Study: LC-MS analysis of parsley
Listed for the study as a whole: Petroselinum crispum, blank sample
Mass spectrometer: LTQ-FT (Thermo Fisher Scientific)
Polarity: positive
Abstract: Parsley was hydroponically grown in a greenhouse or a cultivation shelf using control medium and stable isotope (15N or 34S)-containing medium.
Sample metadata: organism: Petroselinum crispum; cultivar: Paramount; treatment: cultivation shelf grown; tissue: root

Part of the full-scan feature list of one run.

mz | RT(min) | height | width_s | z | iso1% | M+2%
322.0767 | 15.09 | 2.4e4 | 34 | - | - | -
516.0676 | 15.09 | 1.6e4 | 29 | 2 | 44 | -
210.0608 | 15.31 | 7.4e4 | 14 | - | - | -
230.9902 | 15.39 | 5.1e4 | 19 | - | - | -
663.1410 | 15.55 | 2.5e4 | 45 | 1 | 25 | 7
588.0608 | 15.63 | 2.8e4 | 101 | - | - | -
489.1917 | 15.91 | 1.7e4 | 76 | - | - | -
379.9666 | 16.24 | 1.6e4 | 75 | - | - | -
531.0631 | 16.29 | 2.0e4 | 68 | - | - | -
505.0378 | 17.16 | 3.9e4 | 33 | 1 | 14 | -
633.0718 | 17.24 | 3.4e4 | 33 | 1 | 21 | 6
338.1443 | 17.55 | 1.9e4 | 86 | - | - | -
487.2125 | 17.79 | 6.4e4 | 127 | 1 | 17 | -
587.0900 | 18.15 | 2.3e4 | 34 | 1 | 18 | -
182.0813 | 18.19 | 2.0e4 | 46 | - | - | -
522.2050 | 18.23 | 3.6e4 | 79 | 1 | 27 | 4
386.2017 | 18.23 | 3.3e4 | 148 | - | - | -
358.1702 | 18.27 | 1.1e5 | 123 | 1 | 10 | 1
524.1962 | 18.31 | 1.0e5 | 81 | 1 | 18 | -
698.3062 | 18.47 | 2.5e4 | 108 | 1 | 27 | -
379.0996 | 18.55 | 5.8e4 | 133 | - | - | -
719.2356 | 18.55 | 3.2e4 | 105 | - | - | -
470.2224 | 19.06 | 6.0e4 | 64 | 1 | 17 | -
472.2379 | 19.73 | 2.3e4 | 57 | - | - | -
621.1859 | 20.22 | 4.0e4 | 9 | 1 | 18 | -
928.2694 | 20.22 | 3.2e4 | 7 | - | - | -
492.1742 | 20.22 | 2.7e4 | 9 | - | - | -
607.2074 | 20.22 | 2.3e4 | 7 | - | - | -
508.0256 | 20.22 | 1.7e4 | 7 | - | - | -
354.0850 | 20.26 | 5.3e4 | 6 | - | - | -
638.2127 | 20.26 | 3.7e4 | 9 | 1 | 23 | -
648.2268 | 20.26 | 2.9e4 | 9 | 1 | 20 | -
536.1602 | 20.26 | 2.8e4 | 6 | - | - | -
332.5617 | 20.26 | 1.8e4 | 9 | 2 | 21 | -
321.0925 | 20.29 | 8.1e4 | 9 | 1 | 9 | 3
210.0607 | 20.29 | 4.0e4 | 11 | 1 | 7 | -
322.0765 | 20.33 | 7.5e4 | 9 | 1 | 8 | -
324.1285 | 20.33 | 6.9e4 | 13 | 1 | 10 | -
210.0609 | 20.33 | 4.3e4 | 16 | 1 | 6 | -
409.0188 | 20.33 | 4.0e4 | 15 | 1 | 14 | -
385.0608 | 20.33 | 2.7e4 | 11 | - | - | -
374.1078 | 20.33 | 1.8e4 | 13 | - | - | -
256.1291 | 20.37 | 1.5e4 | 11 | 1 | 13 | -
778.1070 | 20.40 | 5.1e4 | 16 | 1 | 52 | 9
550.1970 | 20.44 | 2.7e4 | 21 | 1 | 19 | -
587.0896 | 20.48 | 4.0e4 | 27 | 1 | 20 | 5
571.1262 | 20.48 | 2.4e4 | 22 | 1 | 19 | -
522.2172 | 20.52 | 5.0e4 | 33 | 1 | 19 | 3
487.2128 | 20.78 | 4.8e4 | 164 | 1 | 15 | -
307.0830 | 20.95 | 5.5e4 | 18 | 1 | 2 | -
477.1512 | 20.95 | 4.3e4 | 16 | 1 | 5 | -
613.1583 | 20.95 | 3.4e4 | 18 | 1 | 16 | 7
647.2188 | 20.95 | 2.0e4 | 16 | 2 | 48 | -
516.2283 | 21.21 | 5.0e4 | 19 | 1 | 17 | 3
742.2965 | 21.25 | 8.2e4 | 21 | 1 | 21 | 6
786.2864 | 21.25 | 5.6e4 | 14 | 1 | 23 | 6
423.0900 | 21.25 | 5.3e4 | 19 | 1 | 11 | 5
430.1919 | 21.25 | 2.7e4 | 19 | 1 | 19 | -
531.2031 | 21.25 | 2.5e4 | 19 | 1 | 18 | -
763.2262 | 21.25 | 1.8e4 | 24 | 1 | 28 | 13
807.2166 | 21.25 | 1.6e4 | 17 | 1 | 35 | 12
468.1351 | 21.29 | 1.9e4 | 17 | 1 | 17 | -
520.0986 | 21.36 | 3.4e4 | 21 | 1 | 37 | 11
508.6776 | 21.40 | 2.2e4 | 18 | 2 | 49 | -
438.0693 | 21.40 | 1.7e4 | 21 | 1 | 13 | -
444.1562 | 21.44 | 2.0e4 | 16 | 2 | 38 | -
226.1286 | 21.44 | 1.6e4 | 23 | 1 | 11 | -
470.1083 | 21.48 | 3.1e4 | 21 | 1 | 20 | -
510.1772 | 21.48 | 2.6e4 | 21 | 2 | 34 | -
591.0515 | 21.48 | 1.8e4 | 23 | 1 | 31 | 8
548.2035 | 21.48 | 1.5e4 | 16 | 2 | 50 | -
734.1914 | 22.64 | 3.0e4 | 63 | - | - | -
394.0557 | 22.64 | 1.7e4 | 85 | 1 | 28 | -
379.0997 | 22.82 | 8.1e4 | 115 | 1 | 9 | 4
719.2357 | 22.82 | 5.9e4 | 71 | 1 | 19 | -
703.2621 | 22.82 | 3.4e4 | 58 | - | - | -
538.1720 | 22.82 | 2.9e4 | 53 | 2 | 42 | -
708.2401 | 22.82 | 1.6e4 | 45 | 1 | 27 | 4
513.0901 | 22.91 | 1.9e4 | 37 | 1 | 15 | 7
522.2178 | 22.95 | 3.9e4 | 45 | 1 | 19 | 3
388.1812 | 23.13 | 1.6e4 | 16 | 1 | 12 | -
502.2491 | 23.13 | 1.5e4 | 13 | 1 | 19 | -
464.1750 | 23.43 | 7.5e4 | 13 | 1 | 17 | -
474.2171 | 23.52 | 2.4e4 | 26 | 1 | 23 | 3
388.1807 | 23.77 | 6.7e4 | 13 | 1 | 11 | 2
741.3005 | 23.77 | 1.8e4 | 11 | 1 | 26 | -
363.1546 | 23.98 | 2.8e4 | 12 | 1 | 6 | -
182.0811 | 24.02 | 7.8e4 | 14 | 1 | 11 | -
524.1962 | 24.02 | 7.0e4 | 22 | 1 | 20 | 34
660.2115 | 24.02 | 2.8e4 | 19 | 1 | 32 | 5
182.0809 | 24.10 | 4.6e4 | 25 | 1 | 18 | -
369.1287 | 24.10 | 3.4e4 | 15 | 1 | 18 | -
422.1111 | 24.19 | 2.2e4 | 35 | 1 | 15 | -
383.1445 | 24.27 | 1.9e4 | 33 | 1 | 18 | -
502.2485 | 24.32 | 1.6e4 | 10 | 1 | 18 | -
268.1039 | 24.45 | 2.5e4 | 12 | - | - | -
474.2175 | 24.45 | 2.0e4 | 23 | 1 | 20 | -
610.2331 | 24.49 | 1.9e4 | 23 | 1 | 26 | -
359.1737 | 24.78 | 1.6e4 | 13 | - | - | -
522.2197 | 24.87 | 4.0e4 | 22 | 1 | 15 | -
487.2146 | 24.91 | 5.0e4 | 22 | 1 | 11 | -
363.1269 | 24.91 | 3.5e4 | 14 | - | - | -
707.7396 | 24.91 | 2.4e4 | 17 | - | - | -
737.2742 | 24.95 | 1.1e5 | 12 | 1 | 20 | -
341.1451 | 24.95 | 5.2e4 | 12 | 1 | 8 | -
830.3545 | 24.95 | 4.0e4 | 12 | 1 | 20 | -
962.3981 | 24.95 | 3.6e4 | 12 | 1 | 26 | -
1045.3812 | 24.95 | 3.4e4 | 17 | 1 | 30 | 27
870.3256 | 24.95 | 3.1e4 | 14 | 1 | 32 | -
698.2844 | 24.95 | 3.0e4 | 17 | 1 | 24 | 6
259.0819 | 24.95 | 3.0e4 | 14 | - | - | -
869.3181 | 24.95 | 2.9e4 | 12 | - | - | -
754.3013 | 24.95 | 2.7e4 | 12 | - | - | -
559.1894 | 24.95 | 2.6e4 | 12 | 1 | 18 | -
953.2909 | 24.95 | 2.6e4 | 12 | 1 | 31 | -
386.1954 | 24.95 | 2.0e4 | 17 | 1 | 12 | -
1218.4551 | 24.95 | 1.8e4 | 12 | 2 | 86 | -
503.1988 | 24.95 | 1.7e4 | 12 | 1 | 13 | -
866.2397 | 24.95 | 1.7e4 | 17 | 1 | 32 | -
870.8294 | 24.95 | 1.6e4 | 17 | 2 | 62 | -
622.2578 | 24.98 | 9.3e4 | 12 | 1 | 14 | -
1074.3351 | 24.98 | 8.9e4 | 17 | 1 | 31 | 9
470.1884 | 24.98 | 8.8e4 | 17 | 1 | 12 | -
877.8104 | 24.98 | 8.2e4 | 14 | - | - | -
427.1460 | 24.98 | 8.1e4 | 12 | 1 | 9 | -
1047.8804 | 24.98 | 4.2e4 | 12 | - | - | -
549.2410 | 24.98 | 3.9e4 | 12 | 1 | 14 | -
397.1354 | 24.98 | 3.4e4 | 12 | - | - | -
529.1785 | 24.98 | 3.3e4 | 12 | - | - | -
661.2215 | 24.98 | 2.5e4 | 17 | - | - | -
417.1982 | 24.98 | 2.2e4 | 12 | - | - | -
700.7591 | 24.98 | 1.8e4 | 17 | 1 | 17 | -
863.3340 | 24.98 | 1.7e4 | 17 | 2 | 78 | -
700.2576 | 25.02 | 5.3e4 | 17 | - | - | -
735.1984 | 25.02 | 4.7e4 | 22 | - | - | -
530.1882 | 25.02 | 2.3e4 | 19 | - | - | -
725.2487 | 25.02 | 2.2e4 | 22 | 1 | 25 | -
368.1047 | 25.06 | 6.1e4 | 22 | 1 | 3 | -
705.2417 | 25.06 | 4.8e4 | 22 | 1 | 20 | -
561.2311 | 25.06 | 1.7e4 | 17 | 1 | 17 | -
394.0566 | 25.10 | 4.5e4 | 27 | - | - | -
441.0698 | 25.10 | 2.0e4 | 17 | 1 | 12 | -
324.2070 | 25.10 | 1.5e4 | 259 | - | - | -
496.1662 | 25.23 | 3.5e4 | 15 | 1 | 14 | -
203.2228 | 25.27 | 1.9e4 | 10 | - | - | -
360.2070 | 25.31 | 5.0e4 | 12 | 2 | 29 | -
429.2045 | 25.31 | 3.4e4 | 12 | 2 | 34 | -
559.2780 | 25.31 | 1.6e4 | 12 | 2 | 59 | -
389.2094 | 25.35 | 1.0e5 | 14 | 2 | 29 | -
305.1858 | 25.35 | 2.2e4 | 14 | 1 | 17 | -
383.1442 | 25.50 | 1.1e5 | 12 | 1 | 13 | 1
416.1758 | 25.50 | 7.3e4 | 40 | 1 | 13 | 2
564.1330 | 25.72 | 1.7e4 | 11 | 1 | 15 | -
418.1340 | 25.77 | 2.8e4 | 14 | 1 | 14 | -
358.1708 | 26.00 | 5.1e4 | 13 | 1 | 9 | -
821.2426 | 26.00 | 1.9e4 | 13 | 1 | 25 | -
386.2022 | 26.00 | 1.7e4 | 16 | 1 | 10 | -
370.1133 | 26.04 | 1.9e4 | 37 | 1 | 13 | -
594.1663 | 26.17 | 1.7e4 | 11 | 1 | 25 | -
488.1612 | 26.22 | 2.2e4 | 24 | 1 | 12 | -
339.0922 | 26.26 | 2.4e4 | 13 | 1 | 9 | -
496.1656 | 26.30 | 7.7e4 | 13 | 1 | 15 | 3
608.1748 | 26.30 | 7.6e4 | 22 | 1 | 21 | 3
444.2075 | 26.30 | 1.9e4 | 13 | 1 | 13 | -
498.0667 | 26.30 | 1.7e4 | 16 | - | - | -
324.2070 | 26.30 | 1.6e4 | 78 | - | - | -
551.1539 | 26.40 | 1.9e4 | 22 | 1 | 19 | -
350.0900 | 26.74 | 4.7e4 | 18 | 1 | 10 | 3
488.1606 | 26.88 | 2.3e4 | 14 | 1 | 15 | -
370.1130 | 26.97 | 3.4e4 | 20 | 1 | 12 | -
551.1535 | 27.06 | 3.6e4 | 11 | 1 | 18 | 4
328.1964 | 27.06 | 2.3e4 | 17 | 1 | 9 | -
350.0902 | 27.16 | 3.9e4 | 14 | 1 | 9 | 3
474.1809 | 27.35 | 9.6e4 | 26 | 1 | 16 | 1
495.1105 | 27.35 | 4.0e4 | 26 | 1 | 11 | 4
411.1131 | 27.35 | 3.6e4 | 23 | 1 | 11 | -
502.2128 | 27.35 | 2.3e4 | 23 | 1 | 15 | -
312.1288 | 27.40 | 4.2e4 | 19 | 1 | 7 | -
340.1603 | 27.40 | 2.2e4 | 19 | 1 | 9 | -
460.2387 | 27.49 | 4.0e4 | 22 | 1 | 15 | -
525.0543 | 27.62 | 1.8e4 | 21 | 1 | 13 | -
565.0729 | 27.62 | 1.6e4 | 18 | 1 | 13 | -
537.1820 | 27.62 | 1.6e4 | 16 | 1 | 20 | -
509.0908 | 27.67 | 3.5e4 | 18 | 1 | 12 | -
636.2141 | 27.67 | 3.0e4 | 18 | 1 | 21 | 5
958.2892 | 27.67 | 2.7e4 | 16 | 1 | 27 | 8
516.1928 | 27.67 | 2.5e4 | 18 | 1 | 12 | -
389.0719 | 27.67 | 1.7e4 | 21 | 1 | 11 | -
407.0822 | 27.71 | 5.4e4 | 21 | 1 | 10 | 10
320.1343 | 27.71 | 1.7e4 | 23 | 1 | 11 | -
453.1245 | 27.71 | 1.6e4 | 18 | 1 | 13 | -
393.1163 | 27.75 | 6.1e4 | 15 | 1 | 10 | -
842.3152 | 27.75 | 3.2e4 | 13 | 1 | 20 | 5
747.2702 | 27.75 | 1.7e4 | 12 | 1 | 32 | -
731.2961 | 27.75 | 1.6e4 | 12 | - | - | -
373.1901 | 27.79 | 7.1e4 | 15 | - | - | -
295.1027 | 27.79 | 4.4e4 | 15 | - | - | -
559.1970 | 27.79 | 4.2e4 | 10 | - | - | -
762.2250 | 27.79 | 3.9e4 | 15 | 1 | 25 | -
382.1201 | 27.79 | 2.8e4 | 15 | - | - | -
